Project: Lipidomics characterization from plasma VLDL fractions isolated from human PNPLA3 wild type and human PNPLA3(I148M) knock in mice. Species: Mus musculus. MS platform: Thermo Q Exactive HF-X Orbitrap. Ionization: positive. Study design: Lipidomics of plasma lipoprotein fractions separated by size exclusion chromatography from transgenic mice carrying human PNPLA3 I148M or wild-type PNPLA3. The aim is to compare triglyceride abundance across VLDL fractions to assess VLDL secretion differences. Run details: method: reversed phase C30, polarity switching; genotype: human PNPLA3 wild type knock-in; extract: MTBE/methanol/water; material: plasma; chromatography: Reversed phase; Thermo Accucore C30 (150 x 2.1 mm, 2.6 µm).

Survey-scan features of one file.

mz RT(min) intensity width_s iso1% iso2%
267.1930 17.36 1.3e5 48 - -
210.0985 17.36 1.2e5 6 - -
790.5898 17.36 1.1e5 10 - -
238.1661 17.36 1.1e5 6 - -
311.2078 17.36 1.0e5 11 - -
249.1462 17.36 9.6e4 7 - -
261.2423 17.36 9.6e4 10 - -
256.0870 17.38 1.4e5 8 - -
240.1531 17.38 1.4e5 38 - -
266.1476 17.38 1.2e5 6 - -
264.1811 17.38 1.2e5 25 - -
732.5474 17.38 1.2e5 52 - -
226.0121 17.38 1.1e5 18 - -
360.3237 17.38 1.0e5 18 - -
275.2776 17.38 9.3e4 8 - -
456.4202 17.39 2.0e5 9 - -
420.3320 17.39 1.6e5 383 - -
323.2190 17.39 1.4e5 70 - -
281.1598 17.39 1.3e5 12 - -
219.1449 17.41 2.5e5 385 - -
204.1595 17.41 1.9e5 316 - -
252.1811 17.41 1.8e5 433 - -
263.1866 17.41 1.3e5 83 - -
279.1576 17.41 1.1e5 6 - -
353.2297 17.41 9.6e4 4 - -
282.1175 17.42 1.0e5 13 - -
541.4510 17.44 1.2e5 15 - -
291.2537 17.44 1.1e5 18 - -
577.5681 17.45 2.9e5 152 - -
343.2455 17.45 1.3e5 10 - -
723.5171 17.45 1.1e5 5 - -
341.1570 17.45 1.0e5 12 - -
409.1981 17.47 1.4e5 8 - -
487.3606 17.47 1.0e5 12 - -
744.6738 17.48 1.4e5 23 - -
261.1963 17.48 1.0e5 12 - -
1071.9406 17.48 9.8e4 5 - -
593.5983 17.49 2.6e5 8 - -
615.5805 17.49 2.5e5 6 49 -
293.1970 17.49 1.2e5 50 - -
240.1899 17.51 1.3e5 44 - -
233.1536 17.51 9.9e4 9 - -
246.1203 17.52 1.3e5 42 - -
272.1855 17.52 1.3e5 11 - -
287.1827 17.52 1.1e5 13 - -
364.3056 17.54 1.3e5 6 - -
245.1607 17.54 1.0e5 6 - -
355.2455 17.54 9.7e4 4 - -
242.0349 17.55 1.2e5 24 - -
282.1174 17.55 1.1e5 4 - -
432.2383 17.55 9.8e4 8 - -
227.1870 17.57 2.5e5 258 - -
792.6716 17.57 2.3e5 10 55 -
665.6003 17.57 1.6e5 20 - -
266.1476 17.57 1.2e5 24 - -
277.2020 17.57 1.2e5 12 - -
278.1602 17.57 1.1e5 41 - -
745.5963 17.58 1.4e5 11 - -
212.1758 17.58 1.4e5 26 - -
407.3352 17.58 1.1e5 26 - -
496.3850 17.58 1.0e5 4 - -
466.3750 17.58 9.9e4 5 - -
785.6879 17.58 9.9e4 19 - -
341.2298 17.58 9.6e4 18 - -
797.6272 17.60 1.9e5 13 69 -
261.2424 17.60 1.0e5 9 - -
801.4947 17.60 1.0e5 17 - -
295.1515 17.60 1.0e5 10 - -
668.6172 17.60 1.0e5 9 - -
790.5896 17.60 1.0e5 8 - -
338.2175 17.61 1.6e5 130 - -
337.1380 17.61 1.5e5 65 - -
275.1170 17.61 1.4e5 11 - -
302.2337 17.61 1.2e5 16 - -
263.1493 17.61 1.2e5 28 - -
453.3983 17.63 1.5e5 42 - -
381.3406 17.63 1.4e5 6 - -
740.6405 17.64 1.8e5 9 - -
339.2140 17.64 1.4e5 106 - -
333.2397 17.64 1.4e5 25 - -
513.4199 17.64 1.4e5 19 - -
270.1560 17.64 1.3e5 25 - -
716.5527 17.64 1.2e5 10 - -
670.6331 17.64 1.2e5 14 - -
1000.9022 17.64 1.1e5 8 - -
409.3720 17.64 1.0e5 10 - -
956.8769 17.66 1.8e5 4 - -
262.1131 17.66 1.7e5 18 - -
744.6732 17.66 1.6e5 19 - -
311.1447 17.66 1.3e5 46 - -
203.1504 17.66 1.1e5 17 - -
919.8813 17.67 1.8e5 4 63 -
349.2348 17.67 1.2e5 10 - -
267.1440 17.67 9.8e4 13 - -
210.0986 17.69 1.3e5 6 - -
218.1081 17.69 1.2e5 26 - -
289.1166 17.69 1.1e5 5 - -
726.6114 17.70 1.3e5 55 - -
226.0122 17.70 1.1e5 13 - -
251.2231 17.71 1.2e5 18 - -
409.1984 17.71 1.2e5 12 - -
366.1394 17.71 9.9e4 17 - -
414.2698 17.73 1.3e5 64 - -
305.1574 17.73 1.1e5 12 - -
557.4461 17.74 1.3e5 29 - -
987.8465 17.74 1.1e5 6 - -
801.4947 17.74 1.0e5 11 - -
770.6902 17.76 1.5e5 26 - -
676.6033 17.77 3.3e5 7 48 -
965.8650 17.77 1.3e5 4 - -
665.6005 17.79 1.4e5 20 - -
337.1604 17.79 1.2e5 9 - -
240.1081 17.79 1.0e5 13 - -
299.2194 17.79 9.8e4 12 - -
578.5707 17.80 1.4e5 25 - -
258.1562 17.80 1.4e5 42 - -
220.9346 17.80 1.3e5 15 - -
245.1720 17.80 1.2e5 4 - -
365.1925 17.80 1.2e5 27 - -
716.5525 17.80 1.1e5 11 - -
740.5789 17.82 1.3e5 10 - -
204.1241 17.82 1.2e5 8 - -
390.2980 17.82 1.1e5 15 - -
278.2689 17.82 1.1e5 5 - -
360.3238 17.82 1.1e5 15 - -
689.6437 17.82 1.1e5 9 - -
564.5363 17.83 1.5e5 91 - -
294.2278 17.83 1.2e5 23 - -
335.9783 17.83 1.2e5 11 - -
248.1868 17.83 1.2e5 18 - -
732.5476 17.83 1.2e5 18 - -
320.2560 17.83 1.1e5 8 - -
241.0697 17.85 1.4e5 32 - -
277.2021 17.85 1.3e5 21 - -
378.3213 17.85 1.3e5 22 - -
271.1765 17.85 1.3e5 68 - -
541.4509 17.85 1.1e5 5 - -
207.1493 17.86 1.3e5 40 - -
563.5336 17.88 3.5e5 76 - -
457.2773 17.88 2.3e5 350 - -
256.0869 17.88 1.1e5 9 - -
309.1672 17.88 1.1e5 6 - -
263.1493 17.88 1.1e5 13 - -
1000.9019 17.88 9.5e4 6 - -
264.1811 17.89 1.0e5 23 - -
323.1826 17.91 1.5e5 252 - -
747.5240 17.91 1.3e5 29 - -
430.3643 17.91 1.2e5 37 - -
364.3054 17.91 1.1e5 9 - -
327.2020 17.93 1.1e5 17 - -
272.1856 17.93 9.8e4 18 - -
1055.9454 17.95 4.3e5 7 67 -
1026.9351 17.95 1.7e5 5 - -
513.4200 17.95 1.5e5 7 - -
245.1721 17.95 1.4e5 10 - -
1011.9167 17.95 1.4e5 4 - -
229.1047 17.95 1.4e5 20 - -
321.2644 17.95 1.3e5 14 - -
339.2506 17.95 1.0e5 16 - -
668.6180 17.96 1.3e5 8 - -
343.2457 17.96 1.2e5 30 - -
281.2335 17.96 1.2e5 27 - -
228.1169 17.96 1.2e5 56 - -
606.6017 17.96 1.1e5 6 - -
251.1254 17.96 1.1e5 19 - -
293.2087 17.98 1.8e5 72 - -
286.2376 17.98 1.4e5 12 - -
214.1802 17.98 1.4e5 118 - -
266.2227 17.98 1.1e5 7 - -
790.5895 17.98 1.1e5 11 - -
601.4720 17.98 1.1e5 10 - -
217.1198 17.99 1.1e5 5 - -
743.6792 17.99 9.7e4 6 - -
224.1502 18.01 1.5e5 30 - -
496.3849 18.01 1.4e5 59 - -
258.1560 18.01 1.2e5 7 - -
226.0121 18.01 1.1e5 15 - -
321.2037 18.01 1.1e5 7 - -
355.2455 18.01 9.4e4 8 - -
248.1868 18.02 1.1e5 5 - -
506.5133 18.02 9.7e4 8 - -
425.2873 18.04 2.2e5 433 - -
503.4938 18.04 1.5e5 58 - -
240.1080 18.04 1.3e5 31 - -
210.0985 18.04 1.1e5 13 - -
256.0869 18.04 1.1e5 11 - -
222.1714 18.04 1.0e5 12 - -
216.1595 18.04 1.0e5 11 - -
246.1204 18.05 1.3e5 25 - -
245.1361 18.05 1.2e5 24 - -
293.1970 18.05 1.1e5 18 - -
223.0700 18.07 1.7e5 115 - -
409.2550 18.07 1.4e5 68 - -
270.1559 18.07 1.3e5 19 - -
263.1866 18.07 1.2e5 8 - -
228.1457 18.07 1.2e5 21 - -
703.5408 18.07 1.1e5 8 - -
275.1467 18.07 9.4e4 5 - -
665.5992 18.10 1.7e5 44 - -
341.1571 18.10 1.5e5 48 - -
373.1830 18.11 1.3e5 11 - -
365.1924 18.11 1.1e5 7 - -
351.2502 18.11 1.1e5 11 - -
265.1773 18.11 9.7e4 13 - -
605.5993 18.13 2.3e5 172 - -
295.2243 18.13 1.3e5 41 - -
353.2297 18.13 1.2e5 19 - -
340.3323 18.13 1.2e5 24 - -
337.1606 18.13 9.5e4 6 - -
240.1530 18.14 1.4e5 47 - -
432.2382 18.14 1.3e5 33 - -
413.3238 18.14 1.3e5 6 - -
790.5892 18.14 1.0e5 7 - -
719.6459 18.15 4.3e5 9 43 -
714.6883 18.15 2.9e5 6 - -
240.1899 18.15 1.3e5 20 - -
562.5757 18.15 1.3e5 39 - -
557.4459 18.15 1.2e5 11 - -
245.1721 18.17 1.4e5 12 - -
220.9346 18.17 1.1e5 4 - -
337.1379 18.17 1.1e5 25 - -
230.1752 18.17 9.9e4 6 - -
747.5237 18.18 1.4e5 18 - -
233.1535 18.18 1.3e5 8 - -
339.2140 18.18 1.3e5 16 - -
321.2037 18.18 1.3e5 19 - -
333.2397 18.18 1.2e5 12 - -
305.1572 18.18 1.1e5 11 - -
279.1438 18.18 9.7e4 10 - -
517.5096 18.20 1.1e5 5 - -
806.6869 18.21 1.1e5 7 - -
506.5128 18.21 1.1e5 11 - -
637.6249 18.23 1.5e5 220 - -
315.1226 18.23 1.4e5 60 - -
335.2191 18.23 1.4e5 46 - -
407.3350 18.23 1.4e5 11 - -
814.7150 18.23 1.4e5 18 - -
381.3405 18.23 1.3e5 29 - -
323.2190 18.23 1.3e5 17 - -
378.3214 18.23 1.3e5 18 - -
430.3642 18.23 1.2e5 15 - -
320.2559 18.23 1.2e5 16 - -
274.2014 18.23 1.1e5 5 - -
266.1475 18.23 1.1e5 25 - -
321.2643 18.23 1.1e5 10 - -
533.5410 18.24 3.9e5 154 47 -
961.8309 18.24 1.3e5 14 - -
201.1235 18.24 1.2e5 7 - -
751.6330 18.24 1.1e5 25 - -
801.4954 18.24 9.4e4 11 - -
226.0121 18.24 9.3e4 8 - -
744.6734 18.26 1.5e5 24 - -
212.1757 18.26 1.4e5 6 - -
706.5943 18.26 1.2e5 17 - -
740.5788 18.27 1.6e5 35 - -
278.1600 18.27 1.5e5 29 - -
210.0852 18.27 1.3e5 13 - -
564.5362 18.27 1.3e5 23 - -
329.1934 18.29 2.2e5 425 - -
408.3322 18.29 1.9e5 98 - -
294.2278 18.29 1.4e5 16 - -
245.1362 18.29 1.1e5 6 - -
217.1197 18.30 1.4e5 14 - -
748.5218 18.30 1.4e5 55 - -
409.1982 18.30 1.3e5 49 - -
785.6883 18.30 1.1e5 11 - -
647.6281 18.32 1.4e5 7 - -
761.6721 18.32 1.3e5 11 - -
340.3323 18.32 1.3e5 11 - -
353.1931 18.32 1.2e5 14 - -
211.0927 18.32 1.1e5 15 - -
208.0394 18.32 1.1e5 9 - -
293.1969 18.32 9.7e4 11 - -
262.1132 18.33 1.3e5 40 - -
392.2879 18.33 1.3e5 78 - -
365.1923 18.33 1.2e5 9 - -
216.1457 18.33 1.2e5 20 - -
281.1598 18.33 1.2e5 20 - -
286.2375 18.33 1.2e5 21 - -
522.5080 18.33 9.4e4 5 - -
513.4198 18.34 1.3e5 59 - -
243.0194 18.34 1.2e5 44 - -
256.0871 18.34 1.2e5 7 - -
815.7014 18.36 2.4e5 11 - -
413.3238 18.36 1.4e5 12 - -
272.1856 18.36 1.3e5 18 - -
689.6437 18.37 1.6e5 38 - -
238.1661 18.37 1.3e5 4 - -
531.5255 18.37 1.0e5 11 - -
315.1775 18.39 3.2e5 527 - -
360.3237 18.39 1.4e5 25 - -
248.1868 18.39 1.4e5 17 - -
311.1446 18.40 1.2e5 26 - -
251.2230 18.40 1.1e5 28 - -
230.1238 18.42 3.9e5 384 - -
592.5681 18.42 1.3e5 11 - -
201.1234 18.42 1.2e5 5 - -
281.2336 18.42 1.2e5 10 - -
726.6111 18.45 1.2e5 9 - -
466.3756 18.45 1.1e5 11 - -
265.1325 18.48 1.4e5 23 - -
759.6734 18.48 1.1e5 11 - -
1026.9308 18.49 3.0e5 7 65 -
1011.9174 18.49 2.1e5 9 78 -
1052.9483 18.49 2.0e5 7 - -
1025.9350 18.49 1.6e5 3 - -
228.1457 18.49 1.0e5 4 - -
279.1573 18.51 1.5e5 11 - -
432.2385 18.51 1.2e5 5 - -
732.5479 18.51 1.1e5 22 - -
266.2227 18.51 1.0e5 14 - -
557.4458 18.51 1.0e5 9 - -
476.3069 18.52 1.2e5 8 - -
536.5230 18.52 9.7e4 9 - -
224.8820 18.54 1.3e5 160 - -
766.7167 18.54 1.3e5 8 - -
252.1448 18.55 1.8e5 429 - -
338.2175 18.55 1.7e5 112 - -
222.1348 18.55 1.4e5 35 - -
272.1857 18.55 1.2e5 9 - -
341.1570 18.55 1.2e5 9 - -
277.0693 18.56 2.8e5 9 - -
343.1538 18.56 1.5e5 82 - -
429.3189 18.56 1.5e5 131 - -
497.4247 18.56 1.4e5 87 - -
261.2425 18.56 1.3e5 39 - -
637.6248 18.56 1.2e5 7 - -
1000.9041 18.56 1.1e5 6 - -
240.1900 18.58 1.7e5 51 - -
339.2140 18.58 1.5e5 49 - -
243.0195 18.58 1.3e5 7 - -
1071.9403 18.58 1.0e5 8 - -
390.2981 18.62 1.5e5 44 - -
419.3151 18.62 1.1e5 9 - -
201.1235 18.62 1.1e5 14 - -
246.1203 18.64 1.5e5 34 - -
261.1962 18.64 1.5e5 38 - -
373.1833 18.64 1.3e5 62 - -
315.1225 18.64 1.2e5 21 - -
240.1809 18.64 1.2e5 6 - -
210.0851 18.64 1.1e5 7 - -
432.2383 18.65 1.3e5 15 - -
1017.8945 18.65 1.2e5 5 - -
225.1962 18.65 1.2e5 11 - -
263.2231 18.67 9.9e4 5 - -
341.1117 18.68 1.4e5 55 - -
325.1616 18.71 2.6e5 326 - -
329.1569 18.71 1.3e5 29 - -
271.1766 18.71 1.3e5 12 - -
210.0986 18.71 1.3e5 20 - -
274.2017 18.71 1.2e5 6 - -
264.1811 18.71 1.2e5 29 - -
406.2932 18.71 1.1e5 18 - -
421.3520 18.73 1.8e5 191 - -
275.1467 18.73 1.3e5 13 - -
320.2559 18.73 1.3e5 10 - -
241.0697 18.73 1.3e5 17 - -
211.1441 18.73 1.3e5 56 - -
279.1576 18.73 1.2e5 8 - -
281.2336 18.73 1.1e5 13 - -
238.1914 18.73 1.1e5 6 - -
302.2338 18.73 1.1e5 8 - -
230.1753 18.73 1.1e5 11 - -
353.1934 18.73 1.1e5 7 - -
385.2926 18.74 2.1e5 138 - -
313.1982 18.74 2.0e5 398 - -
378.3210 18.74 1.7e5 30 - -
248.1869 18.74 1.6e5 89 - -
272.1857 18.74 1.3e5 4 - -
266.1477 18.74 1.3e5 18 - -
541.4514 18.74 1.2e5 15 - -
311.2080 18.74 1.1e5 8 - -
407.3350 18.74 1.1e5 6 - -
744.6733 18.76 1.7e5 12 - -
790.5901 18.76 1.3e5 9 - -
343.2457 18.76 1.2e5 35 - -
667.6630 18.76 1.1e5 10 - -
216.1595 18.76 1.1e5 10 - -
517.5099 18.76 1.0e5 9 - -
265.1774 18.76 9.4e4 6 - -
293.2087 18.77 1.5e5 41 - -
267.1931 18.77 1.4e5 34 - -
229.1048 18.77 1.2e5 42 - -
301.1261 18.77 1.2e5 18 - -
327.2019 18.77 1.1e5 17 - -
366.1394 18.77 1.1e5 5 - -
208.1547 18.77 9.4e4 8 - -
305.1573 18.80 1.3e5 6 - -
353.2296 18.80 1.1e5 8 - -
443.3344 18.82 3.2e5 379 - -
283.1875 18.82 1.7e5 395 - -
291.2538 18.82 1.5e5 142 - -
510.4036 18.82 1.1e5 15 - -
761.6711 18.83 1.5e5 17 - -
329.1572 18.83 1.4e5 15 - -
321.2643 18.83 1.4e5 74 - -
647.5593 18.83 1.3e5 4 - -
341.2300 18.83 1.3e5 42 - -
751.6332 18.83 1.3e5 19 - -
534.5447 18.83 1.2e5 6 - -
